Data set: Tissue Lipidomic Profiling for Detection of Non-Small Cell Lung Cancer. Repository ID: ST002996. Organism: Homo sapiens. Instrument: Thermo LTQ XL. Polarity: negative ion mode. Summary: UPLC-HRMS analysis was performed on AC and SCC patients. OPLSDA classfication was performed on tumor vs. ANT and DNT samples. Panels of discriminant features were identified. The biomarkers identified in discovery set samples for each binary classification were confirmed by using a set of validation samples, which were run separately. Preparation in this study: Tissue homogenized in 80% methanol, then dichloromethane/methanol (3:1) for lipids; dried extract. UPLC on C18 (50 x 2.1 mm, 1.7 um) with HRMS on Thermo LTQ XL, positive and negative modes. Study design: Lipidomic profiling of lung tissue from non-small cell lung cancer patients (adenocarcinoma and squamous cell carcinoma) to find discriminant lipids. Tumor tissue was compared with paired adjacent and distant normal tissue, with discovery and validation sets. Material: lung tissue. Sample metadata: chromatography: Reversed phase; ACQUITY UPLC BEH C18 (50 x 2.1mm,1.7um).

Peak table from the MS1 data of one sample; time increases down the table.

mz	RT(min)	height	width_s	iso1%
197.0824	4.22	5.7e4	97	-
176.8251	4.22	5.2e4	6	-
151.0390	4.22	5.0e4	55	-
299.2594	4.22	4.7e4	13	-
691.4565	4.24	1.5e5	13	41
299.9192	4.24	1.3e5	79	-
903.4653	4.24	9.3e4	12	102
618.4776	4.24	7.6e4	13	-
112.9883	4.24	5.7e4	17	-
166.0137	4.24	4.8e4	20	-
132.0555	4.26	2.1e5	206	-
784.4927	4.30	5.7e4	10	-
407.1692	4.30	5.0e4	24	-
757.5032	4.32	3.6e5	15	44
855.5050	4.32	2.2e5	31	59
120.0554	4.32	1.9e5	102	-
761.5459	4.32	1.1e5	12	57
734.4769	4.32	7.9e4	14	-
531.4421	4.32	7.6e4	31	-
564.4038	4.34	1.4e5	13	29
117.0195	4.34	1.0e5	50	-
176.8581	4.34	7.0e4	29	-
235.9259	4.34	5.6e4	14	-
275.0691	4.34	4.7e4	35	-
209.8492	4.36	7.3e4	40	-
575.4687	4.36	4.8e4	12	-
187.0141	4.36	4.6e4	7	-
717.4722	4.38	3.0e5	27	49
369.3377	4.38	1.8e5	10	25
210.8481	4.38	6.7e4	38	-
559.4644	4.38	6.2e4	16	-
221.1542	4.38	5.5e4	45	-
728.8953	4.38	5.4e4	23	118
955.4959	4.38	5.4e4	8	-
200.0823	4.38	5.4e4	59	-
222.0779	4.38	4.9e4	31	-
481.1236	4.38	4.9e4	24	-
297.2436	4.38	4.7e4	14	-
1161.6363	4.40	3.7e5	14	75
887.5064	4.40	1.7e5	12	55
173.0712	4.40	5.6e4	57	-
299.2594	4.40	5.0e4	7	-
831.5038	4.42	2.5e5	33	-
147.0553	4.42	1.2e5	257	-
196.9098	4.42	9.9e4	88	-
444.3614	4.44	8.5e4	7	-
206.8502	4.44	5.6e4	31	-
218.0466	4.44	5.2e4	26	-
780.4836	4.46	1.7e5	14	35
195.8102	4.46	9.4e4	29	-
693.4720	4.46	6.7e4	21	-
118.0285	4.46	6.3e4	105	-
914.5920	4.48	6.7e4	13	-
526.4480	4.50	3.0e5	9	27
594.4356	4.50	9.9e4	12	-
908.5834	4.50	8.0e4	8	-
132.0191	4.52	3.6e5	27	-
869.5347	4.52	3.0e5	14	-
659.5122	4.52	1.7e5	13	50
787.5232	4.52	1.6e5	10	55
709.5068	4.52	7.7e4	9	-
736.5261	4.52	4.6e4	15	-
764.5244	4.54	6.2e4	29	-
577.4835	4.54	5.1e4	7	-
247.0624	4.54	4.7e4	10	-
760.4913	4.55	2.0e5	23	50
125.0232	4.55	5.1e4	86	-
662.4768	4.55	5.0e4	8	-
158.9776	4.55	5.0e4	86	-
742.5478	4.55	4.9e4	16	-
190.0614	4.55	4.7e4	28	-
1169.7102	4.57	1.1e5	13	-
807.5189	4.57	1.1e5	14	-
790.4861	4.57	8.1e4	7	-
177.0399	4.57	5.2e4	48	-
846.5864	4.59	5.0e4	14	-
720.8979	4.61	3.7e5	15	73
204.9564	4.61	6.3e4	64	-
423.3273	4.61	4.6e4	30	-
620.4520	4.63	1.8e5	10	40
1137.6357	4.63	1.8e5	13	73
863.5066	4.63	8.0e4	9	-
722.4044	4.63	7.7e4	8	-
1167.7021	4.65	3.7e5	15	60
813.5387	4.65	1.5e5	12	52
878.5862	4.65	1.3e5	12	49
250.1449	4.65	6.9e4	28	-
741.9036	4.65	6.3e4	9	-
125.0344	4.65	5.1e4	41	-
552.4636	4.67	4.0e5	12	46
569.4542	4.67	1.1e5	10	-
782.5348	4.67	6.3e4	44	-
221.0823	4.67	4.9e4	56	-
133.0395	4.69	2.2e5	22	-
685.5286	4.69	1.7e5	12	47
1071.6779	4.69	7.7e4	5	-
735.5234	4.69	6.4e4	10	-
115.0387	4.69	5.9e4	22	-
866.5167	4.69	5.4e4	5	-
664.4936	4.69	5.2e4	8	-
